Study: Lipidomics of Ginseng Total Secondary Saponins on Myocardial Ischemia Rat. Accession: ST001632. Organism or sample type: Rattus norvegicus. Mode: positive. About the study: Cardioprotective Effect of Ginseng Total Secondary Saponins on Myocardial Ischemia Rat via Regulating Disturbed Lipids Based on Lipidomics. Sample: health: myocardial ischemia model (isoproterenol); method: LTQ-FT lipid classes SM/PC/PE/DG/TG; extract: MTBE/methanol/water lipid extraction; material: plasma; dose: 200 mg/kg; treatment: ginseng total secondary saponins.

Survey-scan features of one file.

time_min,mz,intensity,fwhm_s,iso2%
14.62,970.786,9.7e5,6,21
14.62,1146.328,1.1e5,5,85
14.63,868.740,5.4e4,10,-
14.63,922.736,2.6e4,5,-
14.65,894.755,4.7e5,9,18
14.72,832.241,5.4e5,8,42
14.72,883.252,5.3e5,7,47
14.72,941.700,4.4e4,9,-
14.75,460.385,5.1e4,9,-
14.77,920.770,2.4e6,9,23
14.77,972.802,1.5e5,5,-
14.78,946.785,6.8e5,11,21
14.78,925.726,9.5e4,13,-
14.78,403.233,7.7e4,8,-
14.78,680.514,5.5e4,11,-
14.81,844.738,4.4e4,4,-
14.83,896.770,2.7e5,7,-
14.83,870.754,1.8e5,8,-
14.83,898.777,5.8e4,4,-
14.86,690.617,4.3e5,15,-
14.86,1080.895,6.3e4,8,-
14.95,692.624,7.5e4,12,-
15.02,972.801,8.5e4,8,-
15.04,896.770,2.1e6,6,20
15.04,702.497,1.2e5,13,-
15.05,922.786,1.3e6,13,-
15.05,925.795,8.0e4,11,-
15.05,792.595,6.4e4,10,-
15.11,420.259,1.0e5,7,-
15.11,403.233,8.7e4,14,-
15.13,924.792,2.6e5,13,-
15.20,872.770,2.1e6,8,19
15.20,948.801,3.3e5,12,-
15.20,701.493,3.0e5,74,-
15.20,846.754,2.2e5,9,-
15.23,815.581,6.9e4,27,-
15.25,666.618,1.9e5,8,-
15.28,872.733,5.2e4,8,-
15.29,814.577,1.3e5,43,-
15.29,900.792,9.7e4,8,-
